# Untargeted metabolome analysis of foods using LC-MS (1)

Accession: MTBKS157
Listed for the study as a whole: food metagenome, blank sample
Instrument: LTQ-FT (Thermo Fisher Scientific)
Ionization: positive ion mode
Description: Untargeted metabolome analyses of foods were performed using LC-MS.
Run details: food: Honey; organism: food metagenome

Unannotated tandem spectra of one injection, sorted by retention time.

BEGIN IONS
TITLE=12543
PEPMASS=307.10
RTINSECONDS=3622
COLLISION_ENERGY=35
145.001 61
147.984 8
151.172 14
195.096 6
210.950 9
217.136 6
238.987 11
246.301 23
249.079 11
253.319 18
263.284 5
271.105 12
279.316 19
289.035 100
END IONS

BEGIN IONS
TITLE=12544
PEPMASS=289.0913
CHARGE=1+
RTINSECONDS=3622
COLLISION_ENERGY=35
126.973 49
145.027 10
159.145 9
184.835 6
199.154 23
211.091 7
225.017 15
226.775 10
229.078 6
239.993 9
243.131 19
253.142 63
271.067 100
279.936 9
END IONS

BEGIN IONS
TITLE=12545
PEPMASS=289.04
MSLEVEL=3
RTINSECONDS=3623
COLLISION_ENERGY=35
247.199 100
271.208 75
END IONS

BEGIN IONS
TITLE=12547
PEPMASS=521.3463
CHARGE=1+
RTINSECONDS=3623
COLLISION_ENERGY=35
205.081 22
302.036 18
371.938 36
385.034 24
390.272 21
402.126 12
408.176 18
433.298 29
447.420 10
466.345 26
468.508 23
486.261 100
504.032 33
513.868 31
END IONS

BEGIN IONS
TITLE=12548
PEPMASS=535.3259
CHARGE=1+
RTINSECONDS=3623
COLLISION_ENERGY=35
352.843 10
361.830 18
371.671 11
372.453 24
403.366 23
411.281 19
447.065 13
455.428 22
457.077 12
466.447 19
475.456 15
498.703 27
499.318 39
517.076 100
END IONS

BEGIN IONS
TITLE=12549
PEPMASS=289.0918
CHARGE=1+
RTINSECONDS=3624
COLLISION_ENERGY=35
126.971 59
136.924 9
145.050 13
163.056 17
169.082 14
199.135 6
217.053 13
223.010 12
235.051 8
241.085 14
253.052 19
261.178 7
271.042 100
280.246 7
END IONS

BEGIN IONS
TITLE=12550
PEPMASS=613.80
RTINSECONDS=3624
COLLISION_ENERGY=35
278.736 23
391.837 38
449.747 15
451.467 58
468.152 81
493.195 62
514.754 51
524.823 23
544.330 22
553.196 16
577.311 100
581.771 27
595.418 46
596.454 18
END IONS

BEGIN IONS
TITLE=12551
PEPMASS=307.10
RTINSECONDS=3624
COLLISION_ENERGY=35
179.090 9
190.155 14
210.962 13
222.870 7
233.016 7
243.089 24
245.135 10
247.169 7
260.841 16
263.136 16
270.870 24
279.207 11
289.225 100
290.180 19
END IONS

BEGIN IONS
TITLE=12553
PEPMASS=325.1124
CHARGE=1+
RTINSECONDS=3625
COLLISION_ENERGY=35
144.944 5
162.823 9
253.024 8
259.042 7
268.136 56
269.147 46
271.151 23
288.807 100
307.267 23
END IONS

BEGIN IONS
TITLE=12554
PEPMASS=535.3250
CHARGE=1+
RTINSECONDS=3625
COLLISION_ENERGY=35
192.879 8
232.791 7
337.192 8
355.245 17
377.177 10
402.356 11
403.769 12
445.354 26
461.485 8
488.535 9
489.293 12
491.298 16
499.316 28
517.176 100
END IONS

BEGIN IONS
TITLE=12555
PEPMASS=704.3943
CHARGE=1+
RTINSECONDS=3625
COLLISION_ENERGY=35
514.295 5
668.338 53
676.537 10
686.415 100
END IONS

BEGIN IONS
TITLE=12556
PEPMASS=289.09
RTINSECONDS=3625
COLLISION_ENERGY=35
126.943 51
144.966 7
169.031 11
173.019 5
211.143 6
215.061 12
223.030 9
229.064 5
235.108 7
241.003 14
243.192 12
253.072 16
271.117 100
282.140 4
END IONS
